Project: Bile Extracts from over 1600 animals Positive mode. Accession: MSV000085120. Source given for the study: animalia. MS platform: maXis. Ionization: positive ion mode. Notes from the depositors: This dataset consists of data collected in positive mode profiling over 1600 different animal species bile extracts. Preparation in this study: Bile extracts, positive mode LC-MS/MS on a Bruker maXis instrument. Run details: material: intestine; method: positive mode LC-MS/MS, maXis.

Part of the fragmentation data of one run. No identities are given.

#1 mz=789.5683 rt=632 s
{"ions": [[207.1824,84],[239.1279,54],[253.1378,86],[349.2019,48],[350.1661,60],[351.1642,48],[367.3163,69],[369.3245,50],[369.3552,96],[387.2453,87],[389.2657,83],[402.2632,65],[403.2155,51],[404.2040,60],[405.2560,149],[407.2389,53],[417.2217,54],[418.2183,75],[419.2320,83],[420.2347,75],[421.2176,271],[422.2222,136],[423.1467,51],[423.2212,138],[542.4899,98],[666.4966,85],[718.5143,76],[719.5344,74],[725.5525,58],[741.5369,62],[785.5945,143],[785.6766,180],[786.5679,229],[787.4910,134],[787.5838,568],[789.5652,999]]}

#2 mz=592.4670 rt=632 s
{"ions": [[224.1243,999],[225.1288,143],[592.4662,244]]}

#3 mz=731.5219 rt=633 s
{"ions": [[333.1706,33],[349.1964,140],[361.1580,43],[362.1869,55],[363.1754,290],[363.2956,97],[364.1798,51],[364.2774,46],[364.2983,37],[365.1904,999],[366.1950,229],[592.4623,41],[593.4622,33],[728.5349,32],[729.5166,46],[729.6099,40],[731.5195,779]]}

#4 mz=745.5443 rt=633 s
{"ions": [[209.1092,72],[343.2169,76],[349.1987,69],[361.2315,63],[362.1920,52],[363.1797,82],[364.1985,62],[365.1919,999],[366.1937,170],[369.3463,60],[373.1849,39],[374.1980,36],[375.2122,270],[376.2128,80],[377.2276,254],[378.1953,61],[378.2306,88],[379.2072,110],[380.2147,49],[383.3321,52],[607.4692,34],[678.5507,46],[678.5958,68],[725.5306,55],[726.5391,38],[742.5291,103],[742.5680,70],[742.6360,50],[743.5555,572],[745.5456,850]]}

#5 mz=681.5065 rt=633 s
{"ions": [[147.1184,51],[163.1478,39],[247.0913,69],[309.1714,33],[310.1632,38],[311.1483,102],[311.1836,36],[312.1826,68],[313.1603,999],[314.1640,154],[315.1672,74],[317.1730,31],[616.5560,58],[678.5073,61],[678.6085,38],[679.4667,66],[679.5330,114],[679.5922,81],[681.5020,527]]}

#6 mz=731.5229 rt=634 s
{"ions": [[349.1931,102],[351.1765,32],[361.1604,51],[362.1951,71],[363.1761,217],[363.3003,157],[364.1817,43],[364.2080,44],[364.2905,79],[365.1910,999],[366.1960,197],[367.2000,40],[369.3554,33],[592.4663,42],[728.5084,34],[729.5179,48],[729.6282,55],[731.5242,580]]}

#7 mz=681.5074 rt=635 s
{"ions": [[175.1457,35],[184.0763,43],[264.1655,34],[310.1424,34],[310.1661,61],[311.1440,67],[311.1807,39],[312.1752,333],[313.1593,999],[314.1619,143],[315.1618,32],[317.1563,50],[319.1906,124],[327.1776,44],[369.3502,45],[616.5324,120],[616.5655,135],[617.5187,46],[617.5671,44],[617.5975,38],[678.4851,35],[678.5596,41],[679.4077,36],[679.4885,88],[679.5297,136],[679.5926,122],[681.5080,496]]}

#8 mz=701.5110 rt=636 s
{"ions": [[184.0727,211],[333.1636,108],[335.1806,999],[336.1840,205],[383.3289,44],[701.5087,549]]}

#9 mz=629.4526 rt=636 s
{"ions": [[135.1183,45],[147.1151,54],[149.1351,30],[161.1316,73],[189.1637,31],[203.1786,30],[261.1055,999],[262.1109,156],[263.1240,123],[369.3500,92],[629.4481,192]]}

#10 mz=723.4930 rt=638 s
{"ions": [[111.1128,35],[146.9820,75],[147.1142,31],[159.1133,32],[161.1300,49],[184.0677,39],[255.2136,41],[256.2188,31],[339.1511,320],[340.1583,65],[351.1768,45],[351.2737,37],[352.1703,36],[352.1954,32],[353.1917,84],[355.1907,42],[357.1625,999],[357.2269,33],[358.1654,163],[359.1676,31],[361.2282,35],[369.3494,49],[542.4888,243],[543.4895,83],[666.4832,152],[667.4940,41],[685.4514,34],[720.4355,32],[720.5403,97],[720.6057,33],[721.5497,134],[723.4940,271]]}

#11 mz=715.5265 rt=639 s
{"ions": [[335.1810,999],[336.1852,188],[349.1970,78],[713.5079,34],[715.5250,515]]}

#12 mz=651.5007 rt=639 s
{"ions": [[281.1302,115],[282.1634,162],[283.1521,999],[284.1546,184],[285.1628,74],[648.4342,31],[648.4791,37],[648.5349,32],[649.3449,38],[649.4827,101],[651.4964,444]]}

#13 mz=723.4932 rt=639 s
{"ions": [[111.1182,58],[146.9821,121],[147.1151,42],[161.1363,87],[184.0771,70],[201.1652,49],[339.1549,389],[340.1598,41],[351.1809,91],[352.1804,70],[352.2653,40],[353.1982,135],[354.1849,49],[355.1816,140],[357.1631,999],[358.1580,139],[361.2322,73],[369.3504,111],[383.3318,66],[384.3416,39],[542.4897,396],[543.4932,130],[544.4740,40],[653.5094,43],[654.5819,61],[666.4738,294],[667.5045,121],[685.4460,50],[719.5305,52],[720.4652,50],[720.5350,128],[720.6022,38],[721.5104,67],[721.5538,82],[721.6330,51],[723.4951,238]]}

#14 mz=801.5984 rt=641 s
{"ions": [[239.1152,54],[264.2691,107],[335.1818,44],[357.1638,153],[367.3358,69],[369.2381,66],[385.2380,42],[387.2457,60],[389.2654,61],[390.2719,49],[403.2408,57],[405.2649,61],[407.2673,40],[416.2777,39],[419.2733,267],[420.2208,41],[420.2778,99],[421.2362,45],[431.2351,119],[432.2359,61],[433.2533,413],[434.2434,49],[435.2452,66],[436.1969,40],[668.5611,49],[668.5948,64],[731.5443,53],[733.5343,55],[734.5567,41],[737.5122,161],[785.5527,41],[787.5841,59],[797.6453,56],[798.5967,85],[799.5914,355],[801.6054,999]]}

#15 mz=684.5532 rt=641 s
{"ions": [[121.0984,36],[161.1303,48],[193.0784,51],[289.1428,49],[303.1548,49],[305.1426,53],[307.1389,48],[312.1754,95],[313.0850,37],[313.1135,44],[313.1653,255],[314.1459,64],[315.1715,97],[317.1702,68],[318.1496,35],[319.1497,511],[320.1736,79],[321.1617,155],[322.1939,36],[332.2068,49],[333.1398,33],[334.2046,36],[335.1686,59],[349.1994,42],[369.3580,42],[523.3156,34],[616.5648,999],[617.4214,38],[617.5695,491],[618.4410,35],[618.5665,96],[681.4807,90],[681.5161,114],[681.5873,92],[682.5169,121],[682.6223,74]]}

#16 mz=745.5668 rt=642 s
{"ions": [[147.1162,43],[161.1346,39],[332.1875,34],[343.2266,32],[349.1945,94],[359.2168,47],[361.2030,28],[364.2057,68],[365.1933,150],[366.1979,35],[367.3274,28],[369.3532,44],[375.1795,114],[375.2172,103],[376.2129,88],[377.2281,892],[377.3161,128],[378.2261,235],[378.3102,41],[379.1564,29],[379.2025,92],[380.1962,28],[727.5612,39],[742.5389,64],[742.6140,39],[743.5552,217],[743.6406,100],[745.5717,999]]}

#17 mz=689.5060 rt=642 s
{"ions": [[184.0719,199],[193.0809,48],[253.1387,31],[305.1272,70],[319.1503,612],[320.1570,163],[321.1638,999],[322.1666,153],[323.1712,84],[325.1546,33],[335.1824,122],[336.1836,35],[349.2021,36],[369.3539,80],[370.3506,31],[618.5762,42],[686.4092,31],[686.4528,48],[686.5560,38],[686.6013,47],[687.4953,335],[687.5942,47],[687.6393,38],[689.5099,458]]}

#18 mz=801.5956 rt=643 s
{"ions": [[239.1239,86],[253.1418,64],[264.2642,99],[335.1818,102],[357.1611,106],[367.3007,46],[367.3318,59],[373.2388,53],[387.2322,53],[403.2533,48],[405.2501,96],[415.2276,49],[416.2655,43],[418.2722,43],[419.2175,71],[419.2763,242],[431.2308,155],[433.2560,381],[434.2205,83],[434.2559,146],[435.2034,55],[435.2399,65],[437.2556,61],[579.4407,47],[733.5300,107],[734.5467,45],[737.4889,66],[737.5287,85],[785.5789,60],[787.5677,48],[797.6139,57],[798.5150,47],[798.5855,145],[799.5861,425],[799.6990,122],[801.5935,999]]}

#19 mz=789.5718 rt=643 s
{"ions": [[161.1309,76],[252.1558,74],[253.1378,78],[357.1623,338],[369.3528,108],[405.2112,101],[405.2561,407],[406.2660,98],[407.2411,78],[418.2501,104],[419.2133,177],[420.2414,87],[421.2169,415],[421.3058,114],[422.2256,113],[422.2637,115],[423.2269,152],[424.2364,81],[542.4986,81],[654.5759,103],[666.4677,86],[719.5153,103],[723.4210,96],[723.4981,262],[725.4741,75],[725.5544,101],[785.5107,74],[785.5702,429],[785.6504,137],[785.6805,129],[786.5583,360],[786.6503,114],[786.6909,123],[787.4644,98],[787.5883,875],[789.5729,999]]}

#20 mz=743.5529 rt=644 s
{"ions": [[109.1009,40],[316.1956,39],[343.2225,107],[349.2014,116],[357.2045,53],[359.2144,50],[361.2126,40],[362.1855,71],[364.2041,139],[365.1916,246],[366.1962,72],[369.3073,39],[369.3487,72],[371.1736,49],[373.1623,122],[373.1937,150],[374.1680,45],[374.2045,63],[375.2085,279],[376.2072,190],[377.2289,999],[377.2773,110],[377.3177,324],[378.1893,92],[378.2321,254],[378.3163,62],[379.2060,263],[383.3148,62],[395.3203,53],[607.4697,38],[727.5681,62],[740.5404,83],[740.6205,44],[741.5484,284],[741.6185,213],[743.5554,387]]}

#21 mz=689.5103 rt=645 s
{"ions": [[193.0822,62],[319.1487,541],[320.1537,120],[321.1661,999],[322.1699,145],[335.1752,38],[687.4947,207],[689.5107,522]]}

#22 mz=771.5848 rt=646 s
{"ions": [[135.1163,38],[239.1251,100],[335.1838,60],[357.1649,53],[361.2415,33],[367.3151,34],[369.3472,72],[371.2412,31],[373.2034,36],[375.2184,41],[377.2303,33],[388.2453,43],[389.2226,86],[390.2189,32],[390.2535,41],[391.2130,69],[391.2457,84],[392.2130,32],[393.2300,34],[399.2197,35],[400.2074,31],[401.2264,121],[402.2235,85],[403.2421,540],[404.2234,106],[404.2453,127],[405.2466,332],[406.2305,122],[407.2304,83],[701.5117,55],[703.5350,71],[704.5325,47],[768.5639,81],[769.5500,212],[769.6621,35],[771.5889,999]]}

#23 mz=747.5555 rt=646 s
{"ions": [[121.1014,44],[161.1253,48],[175.1504,56],[349.1983,112],[363.1700,42],[363.2158,54],[364.2101,60],[365.1900,250],[366.1890,79],[367.3282,60],[369.3544,142],[375.2125,159],[376.1884,88],[376.2137,92],[377.1547,136],[377.2307,976],[377.3175,309],[378.2312,289],[378.3164,90],[379.1071,60],[379.2079,857],[380.2068,278],[381.1936,72],[383.2099,53],[383.3307,43],[566.4756,61],[680.5941,50],[743.5346,50],[743.5710,60],[744.4762,60],[744.5632,224],[744.6493,83],[745.3753,44],[745.5724,892],[745.6594,586],[747.5516,999]]}

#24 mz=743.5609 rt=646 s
{"ions": [[119.0900,40],[147.1125,45],[217.1983,32],[223.1263,31],[305.1344,34],[343.2267,45],[349.1975,54],[357.2065,63],[359.2142,50],[361.1961,40],[361.2276,34],[362.2358,40],[364.2138,70],[365.1959,151],[369.3469,120],[370.3579,33],[373.1700,72],[373.1944,86],[374.1904,45],[375.1783,193],[375.2115,252],[376.2113,211],[377.2305,999],[377.3182,236],[378.2318,183],[378.3190,92],[379.2079,412],[383.3270,42],[391.2280,47],[605.5503,55],[606.5573,35],[727.5593,55],[740.5328,45],[741.5325,151],[741.6207,138],[743.5543,495]]}

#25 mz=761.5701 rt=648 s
{"ions": [[161.1324,40],[193.0790,299],[211.0946,46],[223.1299,426],[224.1336,85],[225.1449,514],[226.1443,49],[361.1650,40],[361.2774,38],[362.1603,37],[367.3331,174],[368.3330,46],[369.3528,90],[375.2202,61],[377.1503,45],[377.2315,107],[379.1884,65],[389.1834,37],[389.2282,70],[390.1967,71],[391.2087,337],[392.2108,193],[393.2201,732],[394.1400,66],[394.2205,322],[395.2066,84],[396.2453,58],[397.1982,47],[591.4718,39],[757.5054,60],[757.5618,112],[757.6638,90],[758.5815,185],[758.6653,46],[759.5558,810],[761.5635,999]]}

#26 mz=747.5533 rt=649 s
{"ions": [[147.1192,42],[161.1308,33],[201.1622,24],[349.1963,45],[363.1958,41],[364.1923,33],[365.1910,206],[369.3417,64],[370.3503,28],[375.2133,71],[376.2061,43],[377.2280,703],[377.3170,195],[378.1512,24],[378.2303,193],[378.3198,72],[379.2075,730],[380.2112,195],[381.2090,60],[382.2197,33],[383.2032,37],[383.3329,43],[566.4835,52],[677.5192,33],[678.5367,29],[743.5591,87],[744.5541,173],[745.4272,62],[745.5714,792],[745.6579,370],[747.5552,999]]}

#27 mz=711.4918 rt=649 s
{"ions": [[109.1006,41],[147.1110,59],[161.1290,75],[259.2449,34],[325.1377,253],[326.1423,38],[333.1666,97],[335.1232,36],[335.1803,257],[339.1548,33],[342.1880,40],[343.1469,999],[344.1454,118],[345.1223,34],[345.1554,42],[347.0933,64],[347.1430,164],[349.1591,32],[349.1985,134],[357.1603,34],[369.3033,36],[369.3497,102],[642.5038,30],[642.5783,175],[643.5852,54],[707.5093,52],[708.5106,31],[709.4841,34],[709.6097,46],[711.4974,313]]}

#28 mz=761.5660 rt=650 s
{"ions": [[133.1017,46],[147.1183,37],[159.1187,44],[175.1441,30],[176.0676,43],[193.0830,401],[194.0853,38],[209.1143,44],[223.1311,116],[225.1451,999],[226.1475,160],[349.2038,36],[367.3352,236],[368.3412,85],[369.3477,53],[373.2049,38],[375.2075,37],[377.2216,71],[389.2302,106],[390.2288,72],[391.2116,185],[392.2047,76],[393.2220,341],[394.2198,387],[395.2176,81],[757.5667,53],[758.5706,105],[759.5634,312],[761.5625,407]]}

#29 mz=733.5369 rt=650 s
{"ions": [[321.1983,32],[363.1698,36],[364.2080,73],[365.1909,999],[366.1946,218],[731.5228,50],[731.6348,67],[733.5373,619]]}

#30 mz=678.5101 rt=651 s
{"ions": [[149.1329,46],[161.1330,35],[184.0780,33],[203.1048,61],[235.1281,38],[255.2013,35],[277.1802,34],[278.1331,70],[280.1914,55],[307.1495,868],[308.1140,48],[308.1527,232],[309.1650,715],[310.1616,999],[311.1623,169],[312.1700,57],[313.1614,107],[369.3402,31],[675.4969,277],[676.4952,221],[678.5081,586]]}

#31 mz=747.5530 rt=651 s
{"ions": [[147.1186,57],[233.2275,34],[343.2134,48],[349.1790,61],[351.1755,48],[357.2045,75],[358.2211,33],[359.2141,33],[361.2386,38],[364.1769,34],[364.2010,39],[365.1887,455],[366.1958,95],[369.3340,44],[369.3589,48],[370.3542,74],[375.2073,162],[376.2061,116],[377.1047,36],[377.2278,621],[377.3123,242],[378.2292,166],[378.3150,96],[379.2065,999],[380.2108,291],[381.2052,81],[382.2204,53],[383.2004,62],[567.4867,35],[727.5519,41],[743.5518,169],[744.5513,276],[744.6464,76],[745.5700,955],[745.6584,611],[747.5543,973]]}

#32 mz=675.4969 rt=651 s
{"ions": [[147.1168,31],[239.1235,39],[278.1341,69],[305.1330,207],[306.1446,55],[306.1690,40],[307.1494,999],[308.1510,193],[309.1646,355],[310.1631,460],[311.1662,70],[605.4576,31],[672.5974,33],[673.4203,44],[673.4821,108],[673.5676,45],[675.4960,337]]}

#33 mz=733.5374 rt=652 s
{"ions": [[364.2095,43],[365.1914,999],[366.1959,187],[367.1996,33],[733.5359,636]]}

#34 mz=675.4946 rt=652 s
{"ions": [[175.0719,46],[203.0968,55],[221.1196,55],[293.1323,36],[305.0835,31],[305.1318,190],[306.1137,31],[307.1501,999],[308.1140,52],[308.1559,159],[309.1631,232],[310.1601,259],[369.3557,40],[605.4584,43],[672.5590,33],[673.4451,32],[673.4846,52],[673.5952,39],[675.4931,342]]}

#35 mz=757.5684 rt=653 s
{"ions": [[147.1150,98],[193.0826,145],[215.1832,60],[223.1257,203],[225.1138,80],[225.1442,435],[349.1997,53],[367.3333,110],[369.1664,51],[369.3448,136],[372.2454,84],[373.2545,47],[375.2119,50],[376.2110,71],[377.1589,44],[377.2299,272],[378.2238,64],[386.1906,54],[387.1736,135],[388.1569,56],[389.1210,61],[389.2277,964],[390.2237,287],[391.2084,416],[391.2445,178],[392.2169,164],[393.2178,161],[394.2211,55],[405.2548,79],[687.5150,55],[689.6221,46],[692.6041,89],[754.5580,100],[755.5555,224],[755.6390,156],[757.5656,999]]}

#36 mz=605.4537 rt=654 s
{"ions": [[237.1088,999],[238.1133,154],[238.1423,75],[239.1242,82],[605.4520,304]]}

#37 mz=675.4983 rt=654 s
{"ions": [[184.0736,45],[203.1058,46],[237.1087,56],[305.0652,32],[305.1329,170],[306.1411,47],[307.0606,44],[307.1502,999],[308.1516,167],[309.1653,249],[310.1634,196],[311.1727,38],[605.4384,53],[673.4770,63],[675.4987,358]]}

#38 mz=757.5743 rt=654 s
{"ions": [[161.1311,67],[184.0732,47],[193.0805,73],[223.1315,103],[225.1452,295],[349.1995,46],[359.2254,47],[367.2846,45],[367.3377,90],[369.1664,149],[369.3498,87],[372.2542,118],[375.1660,45],[375.2101,67],[377.2249,220],[378.2368,44],[387.1726,495],[388.1743,158],[389.1342,81],[389.2282,978],[390.1340,45],[390.1655,45],[390.2299,340],[391.2045,262],[392.2160,134],[393.2209,183],[394.2099,60],[405.2429,86],[688.5724,49],[688.6212,92],[692.5784,76],[754.5630,107],[755.5264,208],[755.5689,193],[755.6379,126],[757.5716,999]]}

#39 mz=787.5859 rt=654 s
{"ions": [[223.1331,42],[225.1418,29],[235.1330,67],[283.1492,59],[341.2098,77],[342.2130,30],[369.3485,57],[389.2652,32],[402.2492,33],[403.2416,49],[405.1703,49],[405.2589,474],[406.2648,89],[407.2390,52],[417.2175,77],[418.2288,59],[419.2338,152],[420.2386,125],[421.2195,68],[421.2573,84],[422.2599,38],[423.2450,31],[651.4909,65],[657.5234,42],[675.5266,41],[676.5326,34],[770.6439,37],[783.5591,38],[783.6730,208],[784.4804,29],[784.5786,95],[784.6812,273],[785.4059,31],[785.5775,285],[785.6824,158],[787.5847,999]]}

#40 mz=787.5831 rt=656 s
{"ions": [[225.1447,70],[235.1295,50],[301.2024,53],[341.2123,54],[369.3404,54],[390.2333,36],[403.2098,42],[405.2557,295],[406.2614,75],[407.2372,43],[415.3221,49],[417.2215,33],[418.2638,32],[419.2315,159],[420.2394,107],[421.1647,35],[421.2213,64],[421.2491,101],[421.3010,38],[423.2367,77],[653.5110,60],[654.5255,33],[657.5181,34],[658.5110,39],[675.5223,71],[676.5386,34],[677.5190,42],[718.5118,52],[783.6008,102],[783.6765,183],[784.6757,298],[785.3853,33],[785.4730,44],[785.5759,257],[785.6964,181],[787.5804,999]]}
